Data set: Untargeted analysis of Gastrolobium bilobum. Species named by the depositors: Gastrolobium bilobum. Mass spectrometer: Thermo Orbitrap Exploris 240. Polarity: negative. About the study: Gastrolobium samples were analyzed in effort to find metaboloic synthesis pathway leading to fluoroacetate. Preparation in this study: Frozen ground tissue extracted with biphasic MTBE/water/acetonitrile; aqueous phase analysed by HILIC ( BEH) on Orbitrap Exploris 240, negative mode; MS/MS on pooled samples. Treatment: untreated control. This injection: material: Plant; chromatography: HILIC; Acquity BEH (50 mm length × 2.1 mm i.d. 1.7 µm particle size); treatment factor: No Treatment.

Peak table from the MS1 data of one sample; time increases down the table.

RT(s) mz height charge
95 184.9844 4.5e4 -
95 339.8383 3.7e4 -
96 268.9013 4.4e4 -
96 163.0029 9.7e4 -
96 289.8903 4.4e4 -
96 155.8742 3.8e4 -
96 290.9047 3.2e4 -
97 196.9021 1.0e5 -
97 223.9000 9.5e4 -
97 176.8259 9.4e4 -
97 163.8974 7.1e4 -
97 227.0552 6.8e4 -
97 208.9408 4.4e4 -
97 184.8683 4.4e4 -
97 103.0037 4.4e4 -
97 194.9115 4.0e4 -
97 129.0194 3.3e4 -
97 359.8772 1.0e5 -
97 166.8331 9.8e4 -
97 234.8506 9.2e4 -
97 216.8767 9.1e4 -
97 321.9037 9.0e4 -
97 135.8948 8.9e4 -
97 121.9440 8.9e4 -
97 301.8632 8.5e4 -
97 188.9419 7.4e4 -
97 174.8871 7.2e4 -
97 227.0593 7.0e4 -
97 205.8397 6.9e4 -
97 211.8854 6.5e4 -
97 154.8687 4.5e4 -
97 119.9075 4.3e4 -
97 292.8569 4.3e4 -
97 203.9367 4.2e4 -
97 229.8743 4.2e4 -
97 96.9221 4.0e4 -
97 238.8699 3.7e4 -
97 228.9030 3.4e4 -
97 194.8557 3.3e4 -
97 174.9553 7.4e4 -
97 132.9529 3.9e4 -
98 254.9056 8.0e4 -
98 108.9020 5.4e4 -
98 332.8483 4.0e4 -
98 338.8670 4.2e4 -
98 101.9809 3.1e4 -
98 202.0849 2.6e4 -
98 280.9083 8.5e4 -
98 270.8801 6.9e4 -
98 196.9470 6.5e4 -
98 162.9398 5.2e4 -
98 196.9943 3.5e4 -
98 328.9589 3.4e4 -
98 130.9577 3.2e4 -
98 120.9279 3.2e4 -
98 118.9308 7.8e4 -
98 342.8773 7.4e4 -
98 348.8958 7.2e4 -
98 220.9600 5.2e4 -
98 256.9029 3.6e4 -
98 328.9979 3.2e4 -
98 358.8512 3.0e4 -
98 426.8386 2.8e4 -
98 383.8804 2.5e4 -
99 212.9648 5.0e4 -
99 145.9309 2.4e4 -
99 315.9270 3.6e4 -
99 247.9600 3.2e4 -
99 216.9813 4.1e4 -
99 364.9281 4.0e4 -
99 197.8898 3.7e4 -
99 91.0140 3.5e4 -
99 114.9899 3.2e4 -
99 90.9927 2.9e4 -
100 317.8305 6.6e4 -
100 112.9993 4.8e4 -
100 194.9243 3.6e4 -
100 328.9037 3.0e4 -
100 350.8604 2.9e4 -
100 251.0204 2.7e4 -
100 84.9907 2.5e4 -
100 324.8902 2.2e4 -
100 291.8572 8.1e4 -
100 228.9029 4.8e4 -
100 188.9331 4.3e4 -
100 230.8999 3.1e4 -
100 223.9002 4.6e4 -
100 357.8787 4.6e4 -
100 314.9306 4.4e4 -
100 299.8197 3.8e4 -
100 267.9529 3.3e4 -
100 187.0975 3.1e4 -
100 308.9163 3.1e4 -
100 293.1759 2.9e4 -
100 297.1529 2.8e4 -
100 327.8592 2.8e4 -
101 315.8334 9.2e4 -
101 252.9784 8.2e4 -
101 128.8781 4.3e4 -
101 318.8726 3.4e4 -
101 218.9859 3.1e4 -
101 122.9755 3.1e4 -
101 288.9466 7.4e4 -
101 57.9757 6.7e4 -
101 267.8480 6.1e4 -
101 63.9926 4.1e4 -
101 126.8810 6.8e4 -
101 136.9098 6.4e4 -
101 255.9270 5.1e4 -
101 336.9479 4.5e4 -
101 238.8699 3.7e4 -
101 221.8424 3.6e4 -
101 174.8649 3.4e4 -
102 211.9310 9.2e4 -
102 265.8510 8.4e4 -
102 176.8259 7.3e4 -
102 96.9697 7.0e4 -
102 240.8709 5.3e4 -
102 237.8711 5.0e4 -
102 275.8795 5.0e4 -
102 316.9091 3.8e4 -
102 197.8522 3.7e4 -
102 227.0553 8.6e4 -
102 259.8161 6.3e4 -
102 229.0011 3.8e4 -
102 261.8922 3.2e4 -
102 188.9418 1.2e5 -
102 344.9790 1.0e5 -
102 166.8332 7.3e4 -
102 157.9313 7.0e4 -
102 175.9419 4.4e4 -
102 189.9403 4.1e4 -
102 186.9342 3.9e4 -
102 239.0665 1.3e5 -
102 221.9029 1.3e5 -
102 82.9719 1.2e5 -
102 158.8467 8.9e4 -
102 185.9473 6.6e4 -
102 249.9422 6.2e4 -
102 144.9918 5.6e4 -
102 297.8229 5.2e4 -
102 143.9521 4.2e4 -
102 184.9844 4.1e4 -
102 146.9223 4.0e4 -
102 145.0506 3.7e4 -
102 161.0456 3.5e4 -
103 182.8966 7.9e4 -
103 249.0953 7.3e4 -
103 227.0597 7.0e4 -
103 126.9050 6.3e4 -
103 270.8983 4.4e4 -
103 159.9718 2.5e4 -
103 287.9116 8.0e4 -
103 268.9014 7.6e4 -
103 248.8871 7.8e4 -
103 290.9047 4.6e4 -
104 174.9560 9.1e4 -
104 262.9760 5.5e4 -
104 364.8894 5.3e4 -
104 254.9056 5.0e4 -
104 328.9590 3.3e4 -
104 137.0244 3.1e4 -
104 335.8911 1.2e5 -
104 84.9907 3.3e4 -
104 262.8540 3.1e4 -
104 285.9086 6.0e4 -
104 328.9976 4.7e4 -
104 239.9031 4.3e4 -
104 176.9494 4.0e4 -
104 239.9454 3.4e4 -
104 289.8905 2.8e4 -
104 250.8846 2.3e4 -
104 278.0005 1.1e5 -
104 245.9842 1.0e5 -
104 228.9028 5.2e4 -
104 315.9272 4.5e4 -
105 140.9860 3.1e4 -
105 168.9810 3.5e4 -
105 400.8358 3.5e4 -
105 386.8412 3.3e4 -
105 364.9278 3.0e4 -
105 210.9835 2.6e4 -
105 366.8876 2.6e4 -
105 294.9822 2.6e4 -
105 182.9844 7.4e4 -
105 215.0328 2.8e4 -
105 316.8746 9.7e4 -
105 322.8931 5.9e4 -
105 403.8782 4.1e4 -
105 90.0277 2.3e4 -
106 234.9210 5.0e4 -
106 212.9792 1.1e5 -
106 240.9287 7.1e4 -
106 184.9159 5.4e4 -
106 308.9329 4.7e4 -
106 233.9239 3.6e4 -
106 68.0142 3.0e4 -
106 310.9309 5.6e4 -
106 196.9468 3.5e4 -
106 101.9809 5.7e4 -
